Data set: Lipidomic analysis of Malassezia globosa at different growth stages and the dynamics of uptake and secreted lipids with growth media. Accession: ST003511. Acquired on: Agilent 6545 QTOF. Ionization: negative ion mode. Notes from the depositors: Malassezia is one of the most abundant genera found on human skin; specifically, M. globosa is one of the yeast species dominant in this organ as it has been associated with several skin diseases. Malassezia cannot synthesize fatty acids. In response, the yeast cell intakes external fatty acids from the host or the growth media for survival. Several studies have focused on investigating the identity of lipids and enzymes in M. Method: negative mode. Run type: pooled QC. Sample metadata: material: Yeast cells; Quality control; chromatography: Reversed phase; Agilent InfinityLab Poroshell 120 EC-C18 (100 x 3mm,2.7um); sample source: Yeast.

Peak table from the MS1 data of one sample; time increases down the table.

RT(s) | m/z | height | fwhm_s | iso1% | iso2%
397 | 409.279 | 2.3e3 | 3 | 34 | -
397 | 475.272 | 2.3e3 | 3 | 34 | -
397 | 427.289 | 2.2e3 | 3 | - | -
397 | 489.281 | 2.1e3 | 4 | - | -
397 | 782.549 | 2.0e3 | 3 | - | -
397 | 421.228 | 1.9e3 | 3 | - | -
397 | 265.148 | 1.7e3 | 2 | - | -
397 | 502.282 | 1.6e3 | 4 | - | -
397 | 375.276 | 1.6e3 | 3 | - | -
397 | 486.276 | 1.6e3 | 3 | - | -
397 | 808.546 | 1.1e3 | 3 | - | -
397 | 513.273 | 1.1e3 | 2 | - | -
397 | 531.281 | 1.0e3 | 2 | 50 | -
397 | 739.538 | 3.1e3 | 2 | 61 | -
397 | 423.295 | 2.7e3 | 4 | 34 | -
397 | 293.179 | 2.6e3 | 6 | - | -
397 | 414.273 | 2.0e3 | 4 | - | -
397 | 811.541 | 1.7e3 | 2 | - | -
397 | 395.263 | 1.6e3 | 2 | 43 | -
397 | 738.541 | 1.6e3 | 3 | - | -
397 | 755.551 | 1.6e3 | 3 | 57 | 49
397 | 337.206 | 1.5e3 | 3 | - | -
397 | 143.901 | 1.5e3 | 3 | - | -
397 | 781.554 | 1.5e3 | 2 | - | -
397 | 827.537 | 1.5e3 | 3 | 36 | -
397 | 459.278 | 1.5e3 | 3 | - | -
397 | 809.543 | 1.4e3 | 3 | - | -
397 | 402.271 | 1.4e3 | 3 | - | -
397 | 486.293 | 1.3e3 | 2 | - | -
397 | 513.289 | 1.2e3 | 4 | - | -
397 | 754.552 | 1.2e3 | 2 | - | -
398 | 371.263 | 2.9e3 | 3 | 26 | -
398 | 543.280 | 2.1e3 | 4 | 41 | -
398 | 449.285 | 2.1e3 | 2 | - | -
398 | 503.283 | 1.5e3 | 3 | 39 | -
398 | 139.007 | 1.4e3 | 7 | - | -
398 | 158.031 | 1.3e3 | 2 | - | -
398 | 514.325 | 1.3e3 | 7 | - | -
398 | 488.287 | 1.3e3 | 4 | - | -
398 | 810.544 | 1.3e3 | 3 | - | -
398 | 489.277 | 1.6e3 | 5 | 38 | -
398 | 370.264 | 1.3e3 | 2 | - | -
398 | 437.311 | 1.3e3 | 3 | - | -
398 | 159.028 | 1.2e3 | 5 | - | -
399 | 663.504 | 1.7e3 | 3 | 47 | -
399 | 417.323 | 1.2e3 | 6 | - | -
399 | 239.060 | 1.6e3 | 5 | - | -
399 | 109.041 | 1.4e3 | 7 | - | -
400 | 439.251 | 2.0e3 | 4 | - | -
400 | 115.921 | 1.7e3 | 9 | - | -
400 | 483.258 | 2.0e3 | 3 | - | -
400 | 482.261 | 1.6e3 | 3 | - | -
400 | 223.029 | 1.5e3 | 5 | - | -
400 | 454.250 | 1.1e3 | 1 | - | -
401 | 303.234 | 1.3e3 | 6 | - | -
401 | 438.253 | 1.3e3 | 4 | - | -
401 | 105.017 | 2.1e3 | 6 | - | -
401 | 241.218 | 1.1e3 | 4 | - | -
403 | 157.015 | 2.6e3 | 5 | - | -
403 | 161.005 | 1.1e3 | 3 | - | -
404 | 223.028 | 2.0e3 | 3 | - | -
404 | 234.026 | 1.3e3 | 2 | - | -
404 | 221.023 | 1.1e3 | 2 | - | -
404 | 692.143 | 1.0e3 | 3 | - | -
404 | 676.146 | 1.8e3 | 2 | - | -
404 | 561.133 | 1.6e3 | 2 | 54 | 42
404 | 648.133 | 1.4e3 | 3 | - | -
405 | 677.143 | 2.4e3 | 3 | 70 | 40
405 | 313.079 | 1.9e3 | 2 | - | -
405 | 693.138 | 1.2e3 | 2 | 64 | 93
405 | 224.029 | 1.1e3 | 2 | - | -
406 | 248.025 | 1.9e3 | 23 | - | -
407 | 728.548 | 1.2e3 | 2 | 52 | -
408 | 955.971 | 1.5e3 | 25 | - | -
410 | 186.007 | 1.6e3 | 9 | - | -
410 | 218.031 | 1.6e3 | 1 | - | -
411 | 247.026 | 1.1e3 | 3 | - | -
412 | 190.020 | 1.6e3 | 2 | - | -
413 | 394.334 | 1.6e3 | 4 | - | -
413 | 245.031 | 1.3e3 | 2 | - | -
415 | 174.007 | 2.3e3 | 14 | - | -
415 | 146.012 | 1.4e3 | 5 | - | -
416 | 267.234 | 1.4e3 | 3 | - | -
417 | 175.021 | 1.8e3 | 14 | - | -
417 | 104.021 | 1.1e3 | 5 | - | -
417 | 221.024 | 1.0e3 | 5 | - | -
418 | 982.990 | 2.4e3 | 24 | - | -
418 | 147.008 | 1.7e3 | 3 | - | -
418 | 461.118 | 1.2e3 | 3 | - | -
419 | 103.002 | 1.9e3 | 3 | - | -
420 | 488.313 | 1.6e3 | 22 | - | -
420 | 231.012 | 1.1e3 | 4 | - | -
421 | 279.233 | 1.3e3 | 1 | - | -
422 | 221.025 | 1.0e3 | 4 | - | -
422 | 247.024 | 1.6e3 | 23 | - | -
422 | 246.027 | 1.5e3 | 6 | - | -
422 | 129.021 | 1.7e3 | 8 | - | -
422 | 191.016 | 1.4e3 | 2 | - | -
423 | 305.249 | 2.8e3 | 3 | 28 | -
423 | 219.029 | 1.3e3 | 4 | - | -
423 | 112.007 | 1.3e3 | 3 | - | -
425 | 174.024 | 1.7e3 | 9 | - | -
425 | 113.003 | 1.6e3 | 3 | - | -
425 | 245.030 | 1.1e3 | 8 | - | -
426 | 249.021 | 2.1e3 | 15 | - | -
426 | 132.014 | 1.8e3 | 10 | - | -
426 | 635.134 | 2.7e3 | 3 | - | -
426 | 636.135 | 2.1e3 | 3 | 63 | -
426 | 662.148 | 1.3e3 | 2 | - | -
426 | 565.146 | 1.2e3 | 2 | 40 | -
427 | 107.025 | 1.1e3 | 5 | - | -
427 | 201.023 | 2.2e3 | 10 | - | -
427 | 663.145 | 1.5e3 | 3 | 55 | -
427 | 220.028 | 1.3e3 | 8 | - | -
428 | 175.004 | 3.1e3 | 21 | 21 | -
428 | 206.015 | 1.1e3 | 25 | - | -
428 | 725.518 | 1.0e3 | 3 | - | -
429 | 724.518 | 1.5e3 | 3 | 57 | -
430 | 187.004 | 2.2e3 | 9 | - | -
432 | 514.325 | 1.2e3 | 9 | - | -
432 | 185.012 | 1.1e3 | 2 | - | -
433 | 563.397 | 1.1e3 | 3 | - | -
434 | 233.009 | 2.2e3 | 22 | - | -
434 | 156.014 | 1.1e3 | 6 | - | -
434 | 190.019 | 1.3e3 | 2 | - | -
434 | 160.010 | 1.0e3 | 2 | - | -
435 | 232.013 | 1.6e3 | 10 | - | -
435 | 247.025 | 1.4e3 | 9 | - | -
435 | 231.013 | 1.1e3 | 7 | - | -
435 | 219.029 | 1.6e3 | 5 | - | -
436 | 486.313 | 2.2e3 | 14 | - | -
436 | 168.836 | 1.7e3 | 2 | - | -
437 | 515.323 | 1.7e3 | 8 | - | -
437 | 104.997 | 1.4e3 | 3 | - | -
438 | 675.504 | 1.5e3 | 2 | - | -
438 | 459.295 | 1.4e3 | 4 | - | -
439 | 223.029 | 2.5e3 | 5 | - | -
439 | 430.334 | 1.1e3 | 4 | - | -
439 | 355.160 | 1.3e3 | 3 | - | -
439 | 674.502 | 1.2e3 | 3 | - | -
439 | 275.170 | 1.1e3 | 3 | - | -
439 | 712.553 | 1.1e3 | 2 | 71 | -
439 | 281.250 | 2.3e3 | 5 | - | -
439 | 395.264 | 2.2e3 | 4 | - | -
439 | 381.234 | 2.0e3 | 3 | - | -
439 | 105.018 | 1.7e3 | 4 | - | -
439 | 321.212 | 1.5e3 | 3 | - | -
439 | 239.096 | 1.3e3 | 4 | - | -
439 | 299.027 | 1.2e3 | 5 | - | -
439 | 442.250 | 1.2e3 | 3 | - | -
440 | 583.478 | 2.7e3 | 3 | 26 | -
440 | 625.487 | 2.4e3 | 2 | - | -
440 | 373.242 | 2.1e3 | 3 | - | -
440 | 451.294 | 1.9e3 | 4 | 40 | 36
440 | 139.007 | 1.8e3 | 3 | - | -
440 | 389.254 | 1.7e3 | 4 | 27 | -
440 | 481.335 | 1.7e3 | 3 | - | -
440 | 256.268 | 1.5e3 | 3 | - | -
440 | 368.318 | 1.3e3 | 3 | - | -
440 | 429.268 | 1.2e3 | 5 | - | -
440 | 132.017 | 1.2e3 | 9 | - | -
440 | 457.263 | 1.1e3 | 5 | - | -
440 | 627.485 | 1.1e3 | 3 | - | -
440 | 190.020 | 1.1e3 | 2 | - | -
440 | 386.242 | 2.9e3 | 2 | - | -
440 | 458.261 | 2.9e3 | 3 | - | -
440 | 745.613 | 2.8e3 | 4 | 56 | -
440 | 297.154 | 2.7e3 | 3 | - | -
440 | 459.259 | 2.5e3 | 3 | - | -
440 | 451.327 | 2.2e3 | 4 | 39 | -
440 | 443.246 | 1.7e3 | 3 | - | -
440 | 624.490 | 1.7e3 | 3 | - | -
440 | 443.302 | 1.6e3 | 2 | - | -
440 | 626.488 | 1.6e3 | 2 | - | -
440 | 388.256 | 1.5e3 | 3 | - | -
440 | 668.499 | 1.3e3 | 2 | - | -
440 | 429.249 | 1.2e3 | 2 | - | -
440 | 353.202 | 1.2e3 | 3 | - | -
440 | 381.249 | 1.1e3 | 3 | - | -
440 | 793.714 | 1.1e3 | 2 | 54 | -
440 | 430.268 | 1.1e3 | 2 | - | -
440 | 430.249 | 1.1e3 | 2 | - | -
440 | 421.228 | 3.2e3 | 3 | 26 | -
440 | 301.240 | 2.2e3 | 3 | 33 | -
440 | 413.258 | 2.0e3 | 2 | - | -
440 | 309.174 | 2.0e3 | 2 | 25 | -
440 | 596.478 | 1.9e3 | 2 | - | -
440 | 667.535 | 1.3e3 | 3 | 66 | -
440 | 341.232 | 1.2e3 | 3 | - | -
440 | 425.260 | 1.1e3 | 3 | - | -
440 | 669.494 | 1.1e3 | 3 | 55 | -
440 | 384.249 | 1.0e3 | 4 | - | -
441 | 323.222 | 2.4e3 | 3 | - | -
441 | 489.279 | 1.3e3 | 5 | - | -
441 | 355.287 | 1.1e3 | 3 | - | -
441 | 239.060 | 2.7e3 | 5 | - | -
441 | 218.929 | 1.0e3 | 2 | - | -
441 | 313.079 | 2.2e3 | 5 | - | -
441 | 313.219 | 1.1e3 | 5 | - | -
442 | 417.323 | 2.7e3 | 6 | 42 | -
442 | 165.041 | 1.3e3 | 5 | - | -
443 | 129.021 | 1.6e3 | 4 | - | -
444 | 170.833 | 2.0e3 | 7 | - | -
445 | 132.868 | 2.9e3 | 8 | - | -
445 | 115.920 | 2.1e3 | 4 | - | -
445 | 174.828 | 1.1e3 | 3 | - | -
445 | 233.010 | 1.7e3 | 7 | - | -
445 | 146.012 | 1.4e3 | 3 | - | -
445 | 132.014 | 1.3e3 | 6 | - | -
446 | 174.007 | 1.8e3 | 8 | - | -
446 | 248.025 | 1.5e3 | 5 | - | -
447 | 486.313 | 2.5e3 | 8 | - | -
447 | 187.003 | 1.8e3 | 4 | - | -
447 | 113.003 | 1.2e3 | 7 | - | -
448 | 157.015 | 2.9e3 | 7 | - | -
448 | 514.325 | 1.7e3 | 8 | - | -
448 | 232.013 | 1.5e3 | 8 | - | -
448 | 175.003 | 3.0e3 | 7 | 22 | -
448 | 249.021 | 1.7e3 | 7 | - | -
448 | 488.313 | 1.6e3 | 7 | 46 | -
448 | 700.519 | 1.4e3 | 3 | 58 | -
448 | 174.024 | 1.1e3 | 4 | - | -
448 | 172.831 | 1.4e3 | 5 | - | -
448 | 161.004 | 1.1e3 | 5 | - | -
449 | 186.007 | 1.3e3 | 7 | - | -
449 | 246.026 | 1.2e3 | 4 | - | -
449 | 103.001 | 1.1e3 | 4 | - | -
449 | 134.865 | 3.1e3 | 5 | - | -
449 | 130.000 | 2.8e3 | 8 | - | -
449 | 201.022 | 1.3e3 | 7 | - | -
449 | 219.027 | 1.1e3 | 3 | - | -
450 | 515.323 | 2.3e3 | 9 | - | -
450 | 175.021 | 1.4e3 | 8 | - | -
450 | 147.009 | 1.6e3 | 10 | - | -
451 | 417.324 | 2.7e3 | 5 | - | -
451 | 327.291 | 1.7e3 | 4 | 33 | -
451 | 279.234 | 1.1e3 | 6 | - | -
452 | 223.029 | 3.3e3 | 4 | - | -
452 | 139.007 | 1.9e3 | 4 | - | -
452 | 410.329 | 1.7e3 | 5 | - | -
452 | 443.300 | 1.3e3 | 3 | - | -
452 | 381.176 | 1.2e3 | 4 | - | -
452 | 369.265 | 1.1e3 | 4 | - | -
452 | 133.012 | 2.6e3 | 3 | - | -
452 | 265.149 | 2.5e3 | 3 | - | -
452 | 485.274 | 2.3e3 | 6 | - | -
452 | 399.257 | 2.1e3 | 2 | - | -
452 | 415.269 | 1.5e3 | 4 | - | -
452 | 676.524 | 1.5e3 | 2 | - | -
452 | 309.174 | 1.4e3 | 3 | - | -
452 | 465.341 | 1.3e3 | 4 | - | -
452 | 468.265 | 1.2e3 | 2 | - | -
452 | 489.280 | 1.1e3 | 5 | 47 | -
452 | 429.267 | 1.0e3 | 3 | - | -
453 | 423.295 | 3.3e3 | 3 | 27 | -
453 | 409.280 | 2.7e3 | 3 | 45 | -
453 | 349.237 | 2.5e3 | 3 | 22 | -
453 | 327.255 | 2.2e3 | 3 | - | -
453 | 484.277 | 2.1e3 | 4 | - | -
453 | 677.518 | 1.7e3 | 2 | 68 | 61
453 | 469.262 | 1.6e3 | 7 | 33 | -
453 | 395.263 | 1.4e3 | 4 | - | -
453 | 457.262 | 1.4e3 | 5 | - | -
453 | 473.311 | 1.3e3 | 3 | - | -
453 | 321.213 | 1.1e3 | 2 | - | -
453 | 337.206 | 2.7e3 | 2 | 22 | -
453 | 297.153 | 2.3e3 | 2 | - | -
453 | 421.228 | 2.0e3 | 3 | 28 | -
453 | 451.294 | 1.7e3 | 4 | 42 | -
453 | 412.258 | 1.7e3 | 3 | - | -
453 | 439.273 | 1.4e3 | 4 | - | -
453 | 649.507 | 1.4e3 | 2 | 43 | -
453 | 414.271 | 1.3e3 | 4 | - | -
453 | 149.009 | 1.1e3 | 9 | - | -
453 | 635.508 | 1.6e3 | 2 | 39 | -
453 | 109.041 | 1.5e3 | 6 | - | -
453 | 418.326 | 1.0e3 | 3 | - | -
454 | 314.080 | 2.5e3 | 5 | - | -
454 | 463.327 | 1.2e3 | 3 | - | -
454 | 750.535 | 1.2e3 | 3 | - | -
454 | 299.027 | 1.2e3 | 5 | - | -
455 | 132.014 | 1.8e3 | 12 | - | -
455 | 315.077 | 1.2e3 | 7 | - | -
456 | 116.025 | 1.2e3 | 4 | - | -
457 | 750.163 | 2.2e3 | 3 | - | -
457 | 635.153 | 1.6e3 | 5 | 62 | 51
457 | 682.157 | 1.1e3 | 3 | - | -
457 | 722.153 | 2.6e3 | 2 | - | -
457 | 767.158 | 1.6e3 | 3 | - | -
457 | 769.156 | 1.5e3 | 3 | 72 | 46
457 | 249.021 | 1.5e3 | 13 | - | -
457 | 681.158 | 1.2e3 | 5 | - | -
457 | 297.048 | 1.2e3 | 9 | - | -
457 | 680.160 | 1.0e3 | 3 | - | -
457 | 795.169 | 1.0e3 | 3 | 72 | 81
457 | 766.158 | 1.0e3 | 3 | - | -
458 | 134.865 | 3.0e3 | 5 | - | -
458 | 457.300 | 2.5e3 | 3 | 35 | -
458 | 768.160 | 1.6e3 | 2 | - | -
458 | 247.025 | 1.2e3 | 12 | - | -
459 | 130.000 | 2.5e3 | 11 | - | -
459 | 246.027 | 1.2e3 | 12 | - | -
459 | 156.014 | 1.4e3 | 2 | - | -
460 | 187.004 | 1.8e3 | 11 | - | -
460 | 232.013 | 1.8e3 | 7 | - | -
460 | 982.990 | 2.2e3 | 11 | - | -
460 | 147.009 | 1.9e3 | 4 | - | -
460 | 146.012 | 1.3e3 | 5 | - | -
460 | 206.013 | 1.2e3 | 3 | - | -
460 | 186.007 | 1.2e3 | 11 | - | -
460 | 233.009 | 2.0e3 | 5 | - | -
460 | 231.011 | 1.1e3 | 6 | - | -
462 | 125.899 | 1.7e3 | 3 | - | -
462 | 174.024 | 1.2e3 | 13 | - | -
463 | 201.023 | 1.7e3 | 11 | - | -
463 | 105.017 | 1.5e3 | 2 | - | -
464 | 174.007 | 2.2e3 | 13 | - | -
464 | 248.025 | 1.7e3 | 12 | - | -
464 | 129.021 | 1.5e3 | 10 | - | -
464 | 148.008 | 1.0e3 | 3 | - | -
465 | 175.004 | 3.0e3 | 11 | - | -
465 | 123.902 | 1.6e3 | 9 | - | -
465 | 175.021 | 1.3e3 | 10 | - | -
465 | 149.005 | 1.1e3 | 7 | - | -
466 | 172.831 | 1.9e3 | 3 | - | -
467 | 109.041 | 1.8e3 | 2 | - | -
468 | 165.041 | 1.9e3 | 4 | - | -
468 | 516.321 | 1.8e3 | 7 | - | -
468 | 269.250 | 1.5e3 | 6 | - | -
468 | 859.590 | 1.1e3 | 5 | - | -
468 | 532.315 | 1.1e3 | 4 | - | -
468 | 571.312 | 2.4e3 | 5 | 58 | -
468 | 789.619 | 1.7e3 | 6 | - | -
468 | 541.357 | 1.1e3 | 5 | - | -
468 | 293.179 | 3.1e3 | 4 | - | -
468 | 813.603 | 2.2e3 | 5 | 60 | -
468 | 307.266 | 2.1e3 | 4 | - | -
468 | 239.060 | 1.9e3 | 4 | - | -
468 | 504.307 | 1.6e3 | 4 | - | -
468 | 884.602 | 1.6e3 | 3 | - | -
468 | 465.343 | 1.4e3 | 4 | 46 | -
468 | 158.032 | 1.3e3 | 6 | - | -
469 | 325.185 | 3.2e3 | 4 | 32 | -
469 | 512.364 | 3.1e3 | 4 | - | -
469 | 810.614 | 1.8e3 | 3 | - | -
469 | 337.206 | 1.7e3 | 2 | - | -
469 | 557.314 | 1.5e3 | 2 | - | -
469 | 769.610 | 1.3e3 | 5 | - | -
469 | 383.318 | 1.3e3 | 5 | - | -
469 | 526.307 | 1.1e3 | 4 | - | -
469 | 451.327 | 3.1e3 | 4 | 45 | -
469 | 311.170 | 2.9e3 | 4 | 34 | -
469 | 735.584 | 2.8e3 | 4 | 43 | 47
469 | 531.315 | 2.3e3 | 4 | - | -
469 | 527.307 | 2.0e3 | 4 | - | -
469 | 865.607 | 2.0e3 | 3 | - | -
469 | 882.602 | 2.0e3 | 4 | - | -
469 | 783.602 | 1.9e3 | 3 | 55 | -
469 | 517.299 | 1.6e3 | 4 | - | -
469 | 837.614 | 1.6e3 | 4 | - | -
469 | 223.029 | 1.5e3 | 4 | - | -
469 | 143.901 | 1.5e3 | 7 | - | -
469 | 559.328 | 1.4e3 | 6 | 53 | 39
469 | 154.984 | 1.2e3 | 6 | - | -
469 | 511.367 | 1.1e3 | 3 | - | -
469 | 838.611 | 3.1e3 | 3 | - | -
469 | 866.607 | 3.0e3 | 3 | - | -
469 | 313.079 | 2.6e3 | 4 | - | -
469 | 570.315 | 2.5e3 | 3 | - | -
469 | 794.604 | 2.3e3 | 3 | - | -
469 | 139.007 | 2.1e3 | 4 | - | -
469 | 477.317 | 1.9e3 | 3 | 31 | -
469 | 541.307 | 1.9e3 | 3 | - | -
469 | 809.603 | 1.6e3 | 4 | - | -
469 | 469.318 | 1.5e3 | 2 | - | -
469 | 864.608 | 1.5e3 | 3 | - | -
469 | 421.228 | 1.5e3 | 3 | - | -
469 | 669.580 | 1.3e3 | 4 | - | -
469 | 976.451 | 1.3e3 | 3 | 65 | -
469 | 437.311 | 1.2e3 | 4 | - | -
469 | 451.294 | 1.1e3 | 5 | - | -
469 | 975.451 | 1.1e3 | 4 | - | -
470 | 883.600 | 2.9e3 | 4 | - | -
470 | 811.613 | 2.7e3 | 3 | 56 | -
470 | 398.297 | 1.8e3 | 4 | - | -
470 | 417.324 | 1.7e3 | 5 | 29 | -
470 | 423.296 | 1.6e3 | 3 | - | -
470 | 430.304 | 1.6e3 | 4 | - | -
470 | 517.310 | 1.5e3 | 3 | - | -
470 | 558.328 | 1.4e3 | 5 | - | -
470 | 742.633 | 1.2e3 | 4 | 66 | -
470 | 808.605 | 1.2e3 | 3 | - | -
470 | 454.325 | 1.2e3 | 3 | - | -
470 | 556.315 | 1.1e3 | 4 | - | -
470 | 437.287 | 1.1e3 | 4 | - | -
470 | 881.607 | 1.1e3 | 3 | - | -
470 | 485.349 | 1.1e3 | 4 | - | -
470 | 853.659 | 1.1e3 | 4 | - | -
470 | 186.956 | 1.1e3 | 6 | - | -
470 | 489.280 | 1.1e3 | 4 | - | -
